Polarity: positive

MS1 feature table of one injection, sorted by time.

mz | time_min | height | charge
140.996 | 12.44 | 2.3e1 | -
149.961 | 12.44 | 1.4e1 | -
110.018 | 12.45 | 3.4e1 | -
182.969 | 12.45 | 3.3e1 | -
327.248 | 12.45 | 1.0e1 | -
100.013 | 12.46 | 1.4e1 | -
410.354 | 12.46 | 1.1e1 | -
117.963 | 12.46 | 9.1e0 | -
140.992 | 12.48 | 2.4e1 | -
145.952 | 12.48 | 2.4e1 | -
101.510 | 12.48 | 1.0e1 | -
335.268 | 12.49 | 2.6e1 | -
115.965 | 12.49 | 2.3e1 | -
243.887 | 12.49 | 1.6e1 | -
518.356 | 12.49 | 1.0e1 | -
138.977 | 12.51 | 1.5e1 | -
100.010 | 12.51 | 1.4e1 | -
137.970 | 12.51 | 9.1e0 | -
186.969 | 12.51 | 4.1e1 | -
143.960 | 12.51 | 4.0e1 | -
355.281 | 12.51 | 1.1e1 | -
512.418 | 12.52 | 4.8e1 | -
481.311 | 12.52 | 1.9e1 | -
473.338 | 12.53 | 4.9e1 | -
184.988 | 12.53 | 4.2e1 | -
407.342 | 12.54 | 1.3e1 | -
433.228 | 12.57 | 1.3e1 | -
468.389 | 12.57 | 5.1e1 | -
158.961 | 12.57 | 4.9e1 | -
556.437 | 12.58 | 3.9e1 | -
113.965 | 12.58 | 3.6e1 | -
243.882 | 12.58 | 1.9e1 | -
600.452 | 12.59 | 1.2e1 | -
101.069 | 12.59 | 1.2e1 | -
158.007 | 12.60 | 1.0e1 | -
115.965 | 12.61 | 2.8e1 | -
223.990 | 12.61 | 2.2e1 | -
165.990 | 12.62 | 1.6e1 | -
433.251 | 12.62 | 1.2e1 | -
149.026 | 12.62 | 2.9e1 | -
474.357 | 12.62 | 1.6e1 | -
137.969 | 12.62 | 1.6e1 | -
182.965 | 12.63 | 3.4e1 | -
471.247 | 12.63 | 1.9e1 | -
512.415 | 12.64 | 5.4e1 | -
524.351 | 12.65 | 2.9e1 | -
517.364 | 12.67 | 3.4e1 | -
335.260 | 12.67 | 2.9e1 | -
142.990 | 12.67 | 1.6e1 | -
141.965 | 12.68 | 5.0e1 | -
424.364 | 12.68 | 2.6e1 | -
438.368 | 12.68 | 1.6e1 | -
184.981 | 12.69 | 4.2e1 | -
451.356 | 12.69 | 2.4e1 | -
451.370 | 12.70 | 2.5e1 | -
149.023 | 12.70 | 2.0e1 | -
452.384 | 12.71 | 2.4e1 | -
565.204 | 12.71 | 1.6e1 | -
100.013 | 12.71 | 1.6e1 | -
101.070 | 12.71 | 1.4e1 | -
517.372 | 12.72 | 2.2e1 | -
138.979 | 12.72 | 1.0e1 | -
509.291 | 12.73 | 5.1e1 | -
473.355 | 12.73 | 4.6e1 | -
126.964 | 12.73 | 8.2e0 | -
130.968 | 12.73 | 1.3e1 | -
385.292 | 12.74 | 4.4e1 | -
364.320 | 12.74 | 1.1e1 | -
112.965 | 12.75 | 1.1e1 | -
159.973 | 12.75 | 1.0e1 | -
178.997 | 12.75 | 9.1e0 | -
491.287 | 12.77 | 1.9e1 | -
140.953 | 12.77 | 1.5e1 | -
386.300 | 12.78 | 1.2e1 | -
409.361 | 12.78 | 1.1e1 | -
263.243 | 12.78 | 9.1e0 | -
473.341 | 12.79 | 5.0e1 | -
451.365 | 12.79 | 2.3e1 | -
482.409 | 12.79 | 1.5e1 | -
114.016 | 12.79 | 9.1e0 | -
468.397 | 12.79 | 3.7e1 | -
438.372 | 12.79 | 2.2e1 | -
407.334 | 12.80 | 3.3e1 | -
256.913 | 12.80 | 1.0e1 | -
128.951 | 12.81 | 1.5e1 | -
408.356 | 12.82 | 2.9e1 | -
113.013 | 12.82 | 2.5e1 | -
385.295 | 12.83 | 4.3e1 | -
489.261 | 12.83 | 1.6e1 | -
153.973 | 12.83 | 9.1e0 | -
115.965 | 12.84 | 2.8e1 | -
100.012 | 12.84 | 1.6e1 | -
155.963 | 12.84 | 8.1e0 | -
140.996 | 12.85 | 3.7e1 | -
182.967 | 12.85 | 3.6e1 | -
509.280 | 12.85 | 3.1e1 | -
424.366 | 12.85 | 2.9e1 | -
165.985 | 12.85 | 1.7e1 | -
140.958 | 12.85 | 1.5e1 | -
588.365 | 12.88 | 1.1e1 | -
184.986 | 12.90 | 5.5e1 | -
186.978 | 12.90 | 3.2e1 | -
385.296 | 12.92 | 4.6e1 | -
223.989 | 12.92 | 1.9e1 | -
563.206 | 12.92 | 1.0e1 | -
363.310 | 12.93 | 3.7e1 | -
364.337 | 12.93 | 2.1e1 | -
567.200 | 12.93 | 9.1e0 | -
465.726 | 12.94 | 1.1e1 | -
341.265 | 12.95 | 1.9e1 | -
128.951 | 12.95 | 1.9e1 | -
154.968 | 12.95 | 1.8e1 | -
113.965 | 12.96 | 3.5e1 | -
509.278 | 12.96 | 3.1e1 | -
130.967 | 12.96 | 1.4e1 | -
115.965 | 12.97 | 3.1e1 | -
464.219 | 12.97 | 1.0e1 | -
451.375 | 12.97 | 9.1e0 | -
873.506 | 12.98 | 2.2e1 | -
471.246 | 12.98 | 1.1e1 | -
256.916 | 12.98 | 9.1e0 | -
451.362 | 12.98 | 8.1e0 | -
111.520 | 12.99 | 4.8e1 | -
565.200 | 12.99 | 1.5e1 | -
156.994 | 12.99 | 1.3e1 | -
531.260 | 13.00 | 1.4e1 | -
114.017 | 13.00 | 1.1e1 | -
101.072 | 13.01 | 1.0e1 | -
117.958 | 13.01 | 9.1e0 | -
417.240 | 13.01 | 4.7e1 | -
873.519 | 13.01 | 2.9e1 | -
145.955 | 13.01 | 2.3e1 | -
112.966 | 13.01 | 1.1e1 | -
363.316 | 13.02 | 2.8e1 | -
128.954 | 13.02 | 1.5e1 | -
531.401 | 13.03 | 4.5e1 | -
243.887 | 13.03 | 2.2e1 | -
575.405 | 13.03 | 1.7e1 | -
158.963 | 13.04 | 2.9e1 | -
465.735 | 13.04 | 1.0e1 | -
223.987 | 13.05 | 3.2e1 | -
241.884 | 13.05 | 2.7e1 | -
466.208 | 13.05 | 1.4e1 | -
338.285 | 13.06 | 5.8e1 | -
113.968 | 13.06 | 3.1e1 | -
567.196 | 13.06 | 8.1e0 | -
659.367 | 13.06 | 1.2e1 | -
693.456 | 13.06 | 1.0e1 | -
143.960 | 13.07 | 5.1e1 | -
549.402 | 13.07 | 2.0e1 | -
137.969 | 13.07 | 1.3e1 | -
550.428 | 13.08 | 9.1e0 | -
417.244 | 13.09 | 5.5e1 | -
435.255 | 13.09 | 3.9e1 | -
491.171 | 13.09 | 2.8e1 | -
457.230 | 13.09 | 2.0e1 | -
158.965 | 13.10 | 3.4e1 | -
263.236 | 13.10 | 2.7e1 | -
112.958 | 13.10 | 9.0e0 | -
509.284 | 13.11 | 2.5e1 | -
141.960 | 13.12 | 4.2e1 | -
570.460 | 13.12 | 2.1e1 | -
549.416 | 13.12 | 2.1e1 | -
385.288 | 13.12 | 2.1e1 | -
284.916 | 13.12 | 1.3e1 | -
125.970 | 13.12 | 1.1e1 | -
590.412 | 13.12 | 1.1e1 | -
184.990 | 13.13 | 4.8e1 | -
113.965 | 13.13 | 3.0e1 | -
339.282 | 13.13 | 1.4e1 | -
895.500 | 13.14 | 1.6e1 | -
245.883 | 13.14 | 1.4e1 | -
493.161 | 13.14 | 1.3e1 | -
678.478 | 13.14 | 1.2e1 | -
183.966 | 13.14 | 8.1e0 | -
526.425 | 13.15 | 2.7e1 | -
142.991 | 13.15 | 1.9e1 | -
472.371 | 13.15 | 9.1e0 | -
507.336 | 13.15 | 9.1e0 | -
463.295 | 13.16 | 9.1e0 | -
270.094 | 13.17 | 2.4e1 | -
137.964 | 13.17 | 9.1e0 | -
483.267 | 13.17 | 6.1e1 | -
338.274 | 13.17 | 4.1e1 | -
419.280 | 13.17 | 9.1e0 | -
418.250 | 13.18 | 1.8e1 | -
117.959 | 13.18 | 1.2e1 | -
115.962 | 13.19 | 2.3e1 | -
270.593 | 13.19 | 1.8e1 | -
100.959 | 13.19 | 1.0e1 | -
527.433 | 13.19 | 1.0e1 | -
223.989 | 13.20 | 2.8e1 | -
243.889 | 13.20 | 2.6e1 | -
515.188 | 13.20 | 8.1e0 | -
302.982 | 13.21 | 5.0e1 | -
165.988 | 13.21 | 2.4e1 | -
154.969 | 13.21 | 2.0e1 | -
575.410 | 13.21 | 1.5e1 | -
115.966 | 13.22 | 2.6e1 | -
639.130 | 13.22 | 2.3e1 | -
